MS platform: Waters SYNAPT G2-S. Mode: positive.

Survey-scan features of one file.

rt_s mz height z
63 150.055 5.1e3 -
63 146.060 4.4e3 -
63 151.061 3.5e3 -
63 237.087 3.0e3 -
63 154.086 2.8e3 -
63 287.073 2.0e3 -
63 134.027 1.8e3 -
63 286.091 1.5e3 -
63 107.049 1.3e3 -
63 303.048 1.3e3 -
63 121.065 1.2e3 -
63 137.060 9.7e2 -
63 111.043 4.7e2 -
64 324.105 5.7e3 -
64 659.112 3.0e3 -
64 346.054 2.8e3 -
64 186.076 2.8e3 -
64 170.093 2.0e3 -
64 144.065 1.9e3 -
64 215.103 1.7e3 -
64 159.149 1.6e3 -
64 227.052 7.2e2 -
64 202.107 6.1e2 -
64 208.059 5.3e2 -
64 472.204 4.3e2 -
64 414.195 3.4e2 -
65 108.044 5.2e3 -
65 616.256 2.7e3 -
65 135.055 9.3e2 -
65 142.123 8.6e2 -
65 150.103 6.8e2 -
65 282.099 5.1e2 -
65 260.111 3.6e2 -
67 168.065 4.6e3 -
67 158.081 3.6e3 -
67 302.182 3.4e3 -
67 110.060 3.4e3 -
67 132.102 3.0e3 -
67 206.996 1.7e3 -
67 122.024 1.4e3 -
67 164.986 1.2e3 -
67 514.081 7.5e2 -
67 338.090 6.9e2 -
67 456.711 6.0e2 -
67 181.062 5.2e2 -
68 195.076 5.8e3 -
68 303.112 5.1e3 -
68 343.161 2.9e3 1
68 244.130 1.9e3 -
68 125.071 1.7e3 -
68 237.019 7.5e2 -
68 221.128 6.6e2 -
68 231.081 3.6e2 -
69 233.114 6.6e3 -
69 187.108 4.4e3 -
69 261.098 4.0e3 1
69 127.123 2.7e3 -
69 126.055 2.1e3 -
69 210.076 1.8e3 -
69 208.099 1.7e3 -
69 143.081 1.5e3 -
69 167.032 1.2e3 -
69 462.196 1.0e3 -
69 321.081 1.0e3 -
69 251.102 1.0e3 -
69 199.021 6.2e2 -
69 278.066 5.2e2 -
70 198.124 1.8e3 -
70 430.156 1.8e3 -
70 222.075 1.3e3 -
70 261.144 1.2e3 -
70 224.128 9.5e2 -
70 442.097 6.3e2 -
70 146.081 5.1e2 -
70 332.111 5.0e2 -
70 164.033 4.4e2 -
70 211.074 4.3e2 -
70 249.054 4.0e2 -
70 273.093 3.1e2 -
70 366.111 3.0e2 -
70 180.114 2.9e2 -
71 175.108 6.8e3 -
71 255.074 5.6e3 -
71 148.039 5.3e3 -
71 215.139 5.3e3 -
71 258.134 4.8e3 1
71 193.100 4.8e3 -
71 115.087 4.1e3 -
71 230.139 3.6e3 1
71 200.104 2.7e3 -
71 294.155 2.7e3 1
71 146.060 2.2e3 -
71 453.079 1.8e3 -
71 212.053 1.7e3 -
71 242.113 1.7e3 -
71 171.113 1.6e3 -
71 302.067 1.5e3 -
71 432.150 1.3e3 -
71 260.197 1.3e3 -
71 206.118 1.3e3 -
71 318.041 1.0e3 -
71 204.124 9.9e2 -
71 316.136 9.0e2 -
71 139.087 8.8e2 -
71 342.117 8.7e2 -
71 243.146 7.9e2 -
71 183.077 7.9e2 -
71 229.067 5.7e2 -
71 203.048 4.4e2 -
71 243.133 3.4e2 -
72 209.128 6.6e3 -
72 198.075 6.2e3 -
72 382.149 3.4e3 1
72 182.080 3.2e3 -
72 313.150 2.3e3 -
72 483.121 2.0e3 -
72 202.119 1.1e3 -
72 261.109 8.7e2 -
72 124.076 8.0e2 -
72 501.230 7.4e2 -
72 284.125 6.4e2 -
72 155.119 6.0e2 -
72 328.103 4.5e2 -
72 330.130 4.4e2 -
72 572.747 3.7e2 -
72 558.250 3.5e2 -
73 145.049 6.4e3 -
73 205.053 5.1e3 -
73 222.079 5.0e3 -
73 152.034 4.0e3 -
73 147.046 2.9e3 -
73 152.057 2.5e3 -
73 137.060 2.1e3 -
73 346.114 2.1e3 -
73 156.114 1.7e3 -
73 179.070 1.6e3 -
73 170.044 1.4e3 -
73 198.088 9.5e2 -
73 114.055 8.1e2 -
73 449.229 7.9e2 -
73 243.097 5.3e2 -
73 302.136 5.0e2 -
74 265.085 6.5e3 -
74 230.114 4.7e3 -
74 289.049 4.0e3 -
74 237.123 3.7e3 -
74 184.108 2.7e3 -
74 343.162 2.6e3 -
74 307.059 2.5e3 -
74 100.076 2.0e3 -
74 158.118 2.0e3 -
74 218.102 1.9e3 -
74 169.050 1.9e3 -
74 171.076 1.6e3 -
74 219.079 1.6e3 -
74 240.086 1.5e3 -
74 271.038 1.5e3 -
74 261.055 1.0e3 -
74 169.061 9.9e2 -
74 305.064 6.3e2 -
74 422.249 4.1e2 -
75 240.036 6.5e3 -
75 127.087 5.8e3 -
75 175.087 5.3e3 -
75 503.079 4.6e3 -
75 232.129 4.6e3 -
75 301.140 4.3e3 -
75 254.111 4.0e3 -
75 243.043 3.0e3 -
75 212.103 2.2e3 -
75 159.065 1.8e3 -
75 240.123 9.7e2 -
75 303.071 8.9e2 -
75 322.187 7.0e2 -
75 529.225 6.7e2 -
76 291.084 3.3e3 -
76 156.077 7.8e2 -
76 389.167 6.1e2 -
76 314.135 3.7e2 -
77 456.207 6.9e3 1
77 168.066 4.0e3 -
77 333.113 2.4e3 1
77 265.155 2.2e3 -
77 414.198 1.6e3 -
77 600.259 1.5e3 -
77 228.134 1.0e3 -
78 379.149 6.1e3 -
78 162.022 4.5e3 -
78 185.129 1.9e3 -
78 167.118 1.7e3 -
78 207.116 1.6e3 -
78 356.182 1.5e3 -
78 457.209 1.2e3 1
78 327.116 1.2e3 -
78 186.021 9.1e2 -
78 148.061 3.3e2 -
79 326.073 2.0e3 -
79 228.087 1.8e3 -
79 121.065 1.6e3 -
79 341.047 1.4e3 -
79 210.087 9.4e2 -
79 276.111 9.4e2 -
79 308.135 8.8e2 -
79 246.097 7.8e2 -
79 177.066 7.8e2 -
79 240.135 7.2e2 -
79 315.167 6.4e2 -
79 310.138 5.1e2 -
80 233.113 6.7e3 -
80 187.108 4.7e3 -
80 160.076 4.7e3 -
80 293.115 4.3e3 -
80 173.056 4.1e3 -
80 195.077 3.6e3 -
80 393.137 2.4e3 -
80 269.113 2.1e3 -
80 188.092 2.0e3 -
80 244.129 1.7e3 -
80 316.139 1.3e3 -
80 241.082 1.3e3 -
80 289.088 1.1e3 -
80 246.134 9.0e2 -
80 270.145 8.0e2 -
80 320.171 8.0e2 -
80 514.736 7.3e2 -
80 241.130 7.1e2 -
80 252.088 7.0e2 -
80 149.060 4.8e2 -
81 176.037 3.1e3 -
81 145.050 2.8e3 -
81 399.126 2.7e3 -
81 167.071 2.7e3 -
81 220.064 2.4e3 -
81 237.124 2.1e3 -
81 137.060 2.0e3 -
81 269.095 2.0e3 -
81 209.129 2.0e3 -
81 527.245 1.4e3 -
81 327.166 1.3e3 -
81 179.070 1.2e3 -
81 279.094 1.1e3 -
81 178.098 1.0e3 -
83 217.118 5.7e3 -
83 210.076 5.3e3 -
83 175.108 5.3e3 -
83 211.108 5.0e3 -
83 584.267 5.0e3 -
83 251.103 4.3e3 -
83 167.081 4.2e3 -
83 195.113 4.1e3 -
83 310.176 2.9e3 -
83 286.176 2.9e3 -
83 130.086 2.7e3 -
83 151.076 2.6e3 -
83 135.030 2.3e3 -
83 185.092 2.1e3 -
83 191.082 2.1e3 -
83 171.113 2.0e3 -
83 241.118 1.9e3 -
83 109.029 1.7e3 -
83 231.081 1.5e3 -
83 129.102 1.5e3 -
83 284.131 1.2e3 -
83 165.066 8.8e2 -
83 123.056 6.8e2 -
84 196.097 5.8e3 -
84 136.062 5.8e3 -
84 272.112 3.3e3 -
84 136.039 3.3e3 -
84 198.113 3.0e3 -
84 174.092 2.9e3 -
84 216.087 2.7e3 -
84 301.085 2.5e3 -
84 183.113 2.5e3 -
84 125.071 1.7e3 -
84 315.156 1.4e3 -
84 259.129 1.3e3 -
84 286.139 1.1e3 -
84 284.112 1.0e3 -
84 270.098 7.6e2 -
85 268.166 5.8e3 -
85 265.122 5.6e3 -
85 118.086 5.6e3 -
85 230.102 4.7e3 -
85 541.260 4.1e3 -
85 170.081 3.4e3 -
85 162.022 2.8e3 -
85 257.113 2.5e3 -
85 198.123 2.1e3 -
85 275.124 2.1e3 -
85 383.192 1.8e3 -
85 190.052 1.6e3 -
85 168.102 1.6e3 -
85 287.124 8.1e2 -
85 328.151 7.4e2 -
85 234.078 6.4e2 -
85 358.113 5.1e2 -
86 163.087 6.4e3 -
86 194.067 6.2e3 -
86 279.100 5.0e3 -
86 212.091 4.2e3 -
86 150.057 3.7e3 -
86 122.060 3.7e3 -
86 553.261 3.6e3 -
86 213.087 3.1e3 -
86 215.139 2.9e3 -
86 253.130 2.3e3 -
86 195.066 1.0e3 -
86 361.171 6.2e2 -
87 160.042 6.8e3 -
87 290.150 6.2e3 -
87 171.065 6.1e3 -
87 311.074 4.8e3 -
87 294.181 2.1e3 -
87 245.096 2.1e3 -
87 261.089 1.5e3 -
87 329.182 1.4e3 -
87 139.039 1.3e3 -
87 317.170 1.1e3 -
87 324.192 1.1e3 -
87 111.044 1.0e3 -
87 312.191 7.3e2 -
87 316.187 5.1e2 -
88 292.118 5.8e3 -
88 328.139 5.5e3 1
88 178.086 3.7e3 -
88 204.068 3.5e3 -
88 208.097 2.7e3 -
88 264.123 2.2e3 -
88 222.077 2.2e3 -
88 149.060 2.1e3 -
88 224.092 2.0e3 -
88 312.157 2.0e3 -
88 214.107 2.0e3 -
88 200.092 2.0e3 -
88 221.128 1.9e3 -
88 408.185 1.8e3 -
88 332.170 1.4e3 -
89 209.092 6.7e3 -
89 375.223 6.6e3 -
89 271.129 4.9e3 -
89 256.118 4.6e3 -
89 289.139 4.4e3 -
89 112.075 4.4e3 -
89 194.118 3.9e3 -
89 190.087 3.8e3 -
89 323.160 3.4e3 -
89 164.071 2.8e3 -
89 262.164 2.3e3 -
89 180.067 2.0e3 -
89 288.145 1.4e3 -
89 272.160 1.3e3 -
89 298.176 1.2e3 -
89 282.097 1.1e3 -
89 132.080 9.1e2 -
90 196.097 6.4e3 -
90 225.124 6.3e3 -
90 313.139 5.9e3 -
90 142.086 5.5e3 -
90 309.144 5.3e3 -
90 310.141 5.1e3 -
90 124.075 5.0e3 -
90 183.065 4.9e3 -
90 165.055 4.5e3 -
90 199.144 4.3e3 -
90 268.165 4.1e3 -
90 340.186 3.8e3 -
90 176.071 3.7e3 -
90 257.149 3.4e3 -
90 159.029 3.2e3 -
90 200.128 2.8e3 -
90 360.129 2.6e3 -
90 138.092 2.4e3 -
90 222.113 1.3e3 -
90 137.071 1.2e3 -
90 179.118 1.1e3 -
90 336.110 1.1e3 -
90 257.060 9.3e2 -
90 134.096 7.0e2 -
90 162.092 6.5e2 -
91 170.081 5.2e3 -
91 301.139 4.8e3 -
91 218.081 4.0e3 -
91 136.076 3.9e3 -
91 272.124 3.5e3 -
91 183.076 3.4e3 -
91 317.128 1.6e3 -
91 330.114 1.6e3 -
91 321.076 1.4e3 -
91 238.107 1.3e3 -
91 324.156 1.1e3 -
91 330.168 1.1e3 -
91 333.145 1.0e3 -
91 255.100 9.9e2 -
92 121.028 7.0e3 -
92 167.081 6.5e3 -
92 336.155 6.3e3 -
92 185.128 6.3e3 -
92 154.086 5.3e3 -
92 251.139 4.7e3 -
